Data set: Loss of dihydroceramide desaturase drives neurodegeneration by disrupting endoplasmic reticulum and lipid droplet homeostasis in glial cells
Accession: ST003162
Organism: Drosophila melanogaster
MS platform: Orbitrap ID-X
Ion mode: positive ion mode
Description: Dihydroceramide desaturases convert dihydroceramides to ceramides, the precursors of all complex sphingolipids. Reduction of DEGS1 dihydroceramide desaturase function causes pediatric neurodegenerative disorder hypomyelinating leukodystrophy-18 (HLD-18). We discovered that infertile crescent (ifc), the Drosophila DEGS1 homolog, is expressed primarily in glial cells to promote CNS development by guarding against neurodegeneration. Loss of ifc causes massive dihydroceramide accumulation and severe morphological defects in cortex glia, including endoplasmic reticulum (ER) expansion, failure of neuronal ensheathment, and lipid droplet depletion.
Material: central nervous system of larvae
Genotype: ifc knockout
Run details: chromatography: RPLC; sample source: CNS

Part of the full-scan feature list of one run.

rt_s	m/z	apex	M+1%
81	770.709	4.6e4	-
81	994.654	4.6e4	-
81	495.241	4.5e4	-
81	310.905	4.5e4	-
81	1002.685	4.2e4	-
81	590.723	4.2e4	-
81	750.652	4.1e4	-
81	634.876	2.9e5	-
81	760.822	1.9e5	-
81	702.863	1.7e5	-
81	828.809	1.3e5	-
81	526.849	1.3e5	-
81	752.790	1.3e5	-
81	694.832	9.8e4	-
81	652.795	9.7e4	-
81	886.768	8.8e4	-
81	594.837	8.8e4	-
81	355.058	8.6e4	-
81	820.778	8.5e4	-
81	720.782	7.0e4	-
81	896.797	6.9e4	-
81	586.805	6.5e4	-
81	428.848	6.0e4	-
81	214.990	6.0e4	-
81	838.838	5.9e4	-
81	802.717	5.1e4	-
81	702.722	4.3e4	-
81	956.752	4.3e4	-
82	297.092	4.2e4	-
82	319.136	1.6e5	-
82	770.851	1.2e5	-
82	210.050	1.1e5	-
82	231.084	8.7e4	-
82	652.411	8.1e4	-
82	402.233	7.6e4	-
82	378.900	6.9e4	-
82	336.016	6.3e4	-
82	234.894	6.2e4	-
82	368.871	5.5e4	-
82	446.260	5.4e4	-
82	630.792	5.4e4	-
82	494.818	5.2e4	-
82	428.827	5.2e4	-
82	964.784	5.1e4	-
82	358.207	4.8e4	-
82	338.861	4.4e4	-
82	510.833	4.1e4	-
82	381.079	4.0e4	-
83	564.359	2.2e5	-
83	275.110	2.1e5	14
83	608.385	1.3e5	36
83	446.888	1.1e5	-
83	338.194	1.1e5	-
83	250.191	9.8e4	26
83	436.859	9.6e4	-
83	350.187	9.5e4	-
83	301.126	8.6e4	-
83	514.875	7.1e4	-
83	504.846	6.6e4	-
83	572.834	6.6e4	-
83	249.061	5.6e4	-
83	640.821	5.6e4	-
83	361.241	4.7e4	-
83	562.805	4.3e4	-
83	274.201	4.0e4	-
83	650.850	3.9e4	-
83	630.318	3.9e4	-
84	291.141	1.3e5	-
84	262.138	1.2e5	-
84	335.168	1.0e5	-
84	379.194	5.5e4	-
84	316.879	4.3e4	-
84	541.262	2.6e5	31
84	350.196	2.5e5	21
84	300.202	2.3e5	16
84	242.925	2.1e5	-
84	344.228	1.9e5	-
84	270.978	1.4e5	-
84	629.314	1.2e5	-
84	327.201	9.9e4	-
84	256.175	9.5e4	-
84	371.228	8.5e4	-
84	257.100	7.1e4	-
84	244.191	6.8e4	-
84	565.362	6.6e4	-
84	332.887	6.1e4	-
84	247.115	5.7e4	-
84	303.159	4.7e4	-
84	335.110	3.9e4	-
85	388.254	2.1e5	25
85	585.288	1.9e5	33
85	287.127	1.8e5	-
85	248.222	1.6e5	17
85	260.115	1.0e5	-
85	229.105	7.1e4	-
85	673.341	6.1e4	-
85	285.210	5.7e4	-
85	328.832	4.6e4	-
85	584.733	4.5e4	-
85	202.886	4.2e4	-
85	216.015	4.2e4	-
85	351.142	4.1e4	-
85	488.731	4.1e4	-
85	408.790	4.1e4	-
85	454.723	3.9e4	-
86	380.803	4.0e4	-
88	255.085	8.7e4	-
88	768.537	1.2e5	42
88	499.401	9.3e4	-
88	384.858	8.9e4	-
88	280.873	6.4e4	-
88	258.891	5.6e4	-
88	400.832	5.0e4	-
89	231.120	1.7e5	11
89	303.120	1.2e5	-
89	319.115	9.4e4	-
89	303.141	9.0e4	-
89	335.147	5.3e4	-
89	275.147	2.6e5	14
89	247.094	9.7e4	-
89	275.089	4.3e4	-
89	291.120	2.9e5	12
89	533.359	9.5e4	-
91	513.390	1.1e5	39
91	286.881	7.1e4	-
91	392.783	6.4e4	-
91	442.816	5.2e4	-
91	282.191	5.2e4	-
91	467.348	4.5e4	-
91	349.162	1.4e5	15
91	333.188	6.9e4	21
91	388.242	6.2e4	32
92	555.364	2.4e5	31
92	351.243	1.8e5	64
92	1051.715	1.5e5	63
92	523.267	7.2e4	36
92	655.345	6.6e4	42
92	303.178	5.8e4	-
92	474.270	5.7e4	26
92	270.191	5.5e4	-
92	346.295	5.2e4	-
92	628.346	5.2e4	24
92	369.767	4.0e4	-
92	543.364	3.9e4	33
92	782.553	2.7e5	43
92	231.099	2.5e5	-
92	245.136	2.2e5	12
92	223.154	1.5e5	15
92	273.131	1.4e5	-
92	253.165	1.3e5	11
92	611.319	1.3e5	33
92	328.233	1.3e5	16
92	567.293	1.2e5	46
92	504.348	1.1e5	13
92	434.780	1.1e5	36
92	358.259	1.0e5	22
92	460.254	1.0e5	-
92	567.364	9.2e4	34
92	287.147	8.7e4	-
92	643.416	8.5e4	37
92	259.115	8.4e4	-
92	235.098	7.8e4	-
92	378.850	7.7e4	-
92	278.186	7.1e4	-
92	268.175	6.7e4	-
92	356.270	6.6e4	-
92	868.553	5.6e4	54
92	672.372	5.4e4	47
92	209.138	5.4e4	-
92	259.152	5.3e4	-
92	757.448	4.5e4	39
92	259.094	4.4e4	-
92	566.344	4.3e4	-
92	319.173	4.2e4	-
92	244.227	4.1e4	-
92	312.202	4.0e4	-
92	793.543	4.0e4	53
92	342.264	3.9e4	-
93	298.222	8.0e4	-
93	416.228	1.5e5	25
93	635.367	9.1e4	26
93	306.206	5.5e4	-
94	312.238	2.4e5	15
94	268.212	7.9e4	-
94	238.165	5.1e4	-
94	296.207	4.9e4	-
95	225.207	1.2e5	-
95	284.118	4.4e4	26
95	398.788	9.8e4	56
95	330.200	6.6e4	28
96	317.194	9.0e4	10
96	271.152	7.9e4	-
96	513.809	6.6e4	56
96	212.082	5.8e4	-
96	221.074	5.5e4	-
96	345.188	4.3e4	-
97	316.238	1.6e5	24
97	340.894	1.2e5	-
97	391.011	1.1e5	16
97	289.141	6.8e4	15
97	462.242	6.8e4	35
97	236.909	4.6e4	-
97	310.222	4.5e4	-
97	605.390	4.4e4	44
97	414.249	2.8e5	22
97	251.185	1.9e5	17
97	362.876	1.6e5	-
97	838.542	1.4e5	59
97	307.207	1.3e5	37
97	355.915	1.0e5	-
97	649.383	9.9e4	34
97	456.837	8.2e4	-
97	300.253	8.0e4	26
97	434.855	7.7e4	-
97	204.059	6.7e4	-
97	918.545	5.3e4	56
97	482.835	5.0e4	-
97	278.092	3.9e4	-
99	574.286	1.5e5	29
99	344.212	5.4e4	31
99	463.801	4.5e4	-
99	560.822	6.7e4	-
99	1065.730	6.3e4	78
99	428.228	5.5e4	23
99	356.250	5.6e4	-
99	294.861	5.4e4	52
100	576.369	7.8e4	62
100	329.194	5.6e4	-
100	253.239	4.4e4	-
101	699.406	1.1e5	37
101	354.285	8.8e4	19
101	347.183	6.7e4	19
101	309.227	1.9e5	16
101	743.433	6.1e4	48
101	582.804	4.6e4	-
102	623.360	5.0e4	47
104	296.243	1.0e5	13
104	207.159	8.8e4	13
104	252.217	7.1e4	16
104	229.141	5.1e4	-
104	358.228	1.7e5	26
105	598.374	1.5e5	38
105	269.136	1.4e5	15
105	292.212	8.9e4	15
105	314.269	4.3e4	20
105	263.093	4.5e4	18
105	698.390	4.3e4	-
106	315.178	6.6e4	14
106	338.254	4.1e4	14
107	389.251	5.7e4	18
107	644.458	4.1e4	62
108	622.444	4.1e4	73
109	600.432	4.9e4	54
109	681.461	6.2e4	-
109	556.406	5.5e4	53
110	546.364	4.0e4	24
110	657.361	4.2e4	-
110	518.332	4.0e4	28
110	372.243	2.9e5	25
112	374.217	1.1e5	20
112	291.113	4.2e4	-
112	569.309	1.6e5	31
112	475.067	1.2e5	23
112	228.196	1.1e5	14
112	206.077	9.5e4	12
112	578.418	6.4e4	-
112	373.220	4.6e4	-
112	266.989	4.4e4	-
112	697.427	4.2e4	41
112	487.327	4.0e4	28
113	348.290	6.8e4	-
113	206.079	5.0e4	-
114	680.458	1.5e5	-
114	443.300	4.5e4	35
114	442.337	4.3e4	20
114	407.136	2.2e5	21
114	221.074	1.5e5	13
114	249.069	9.5e4	15
114	263.121	8.5e4	13
114	486.379	4.3e4	26
114	421.256	4.2e4	-
114	220.090	4.0e4	-
114	271.123	3.9e4	-
115	896.584	2.5e5	49
115	203.064	1.1e5	-
115	328.285	1.1e5	25
115	613.335	1.1e5	35
115	664.463	9.8e4	39
115	597.361	9.1e4	28
115	651.466	5.6e4	87
115	673.479	4.5e4	78
115	540.377	4.4e4	73
115	580.363	3.9e4	37
115	629.453	6.2e4	86
116	577.414	2.8e5	-
116	550.385	1.1e5	17
116	607.440	6.7e4	90
117	525.282	2.3e5	28
117	574.431	1.7e5	34
117	553.335	1.7e5	30
117	465.282	1.6e5	24
117	425.290	1.6e5	21
117	469.316	1.1e5	32
117	530.405	1.1e5	32
117	561.364	9.9e4	72
117	667.950	9.5e4	47
117	428.037	8.1e4	-
117	279.093	8.0e4	14
117	445.636	7.9e4	-
117	563.413	7.6e4	64
117	585.426	7.6e4	57
117	541.400	7.4e4	48
117	560.416	7.4e4	30
117	427.829	6.9e4	27
117	625.774	6.6e4	-
117	481.256	6.3e4	34
117	224.907	6.3e4	-
117	389.923	5.1e4	-
117	412.873	4.8e4	-
117	588.447	4.7e4	-
117	531.364	4.5e4	-
117	497.374	4.5e4	71
117	712.406	4.2e4	-
118	603.793	1.3e5	-
118	519.387	6.1e4	61
118	516.389	5.3e4	42
119	381.264	5.0e4	23
119	416.301	1.6e5	29
119	326.209	7.8e4	14
119	415.212	2.7e5	26
119	380.264	6.6e4	-
119	352.233	6.0e4	14
119	491.796	5.2e4	-
119	400.306	5.0e4	-
119	488.301	4.5e4	37
120	502.316	1.2e5	30
120	297.106	9.1e4	18
120	357.215	2.2e5	37
121	445.971	6.6e4	51
121	749.399	5.4e4	34
121	668.452	6.1e4	22
121	500.379	5.4e4	28
122	389.254	1.7e5	76
122	1165.746	1.5e5	71
122	274.274	4.4e4	-
123	702.500	4.2e4	32
123	228.232	2.7e5	14
123	228.269	9.5e4	19
123	680.486	5.4e4	82
123	291.217	4.9e4	-
123	341.089	4.5e4	18
123	336.274	3.9e4	19
124	636.461	6.9e4	-
124	658.474	5.7e4	83
126	614.447	9.9e4	66
126	592.434	7.4e4	55
126	394.280	5.9e4	19
126	636.962	5.8e4	-
126	628.184	4.4e4	28
126	570.421	7.1e4	62
126	526.395	4.2e4	59
127	263.121	5.1e4	-
127	548.408	4.8e4	29
129	342.300	1.3e5	23
129	343.296	5.2e4	-
129	423.857	4.2e4	-
129	473.265	2.1e5	-
129	203.086	1.1e5	-
129	277.083	1.0e5	25
129	198.953	6.0e4	-
129	323.147	5.9e4	20
129	397.201	1.5e5	36
129	846.442	1.5e5	54
129	295.118	1.4e5	-
129	474.285	1.2e5	29
129	472.269	5.4e4	25
129	449.811	4.6e4	-
129	240.232	4.1e4	-
130	281.138	2.6e5	17
130	603.792	1.8e5	-
130	318.191	1.3e5	20
130	625.774	9.9e4	-
130	446.254	9.5e4	32
130	810.686	5.4e4	-
130	779.757	5.1e4	-
130	647.756	4.6e4	-
130	301.165	4.5e4	-
130	346.222	2.0e5	19
130	288.290	5.3e4	-
131	460.254	1.6e5	-
131	529.327	8.8e4	-
131	474.268	6.9e4	-
132	558.421	5.4e4	33
132	301.285	5.2e4	22
132	502.337	4.9e4	46
132	753.534	4.6e4	66
132	463.246	4.1e4	-
132	732.022	4.0e4	48
132	214.253	1.2e5	21
133	520.804	5.4e4	-
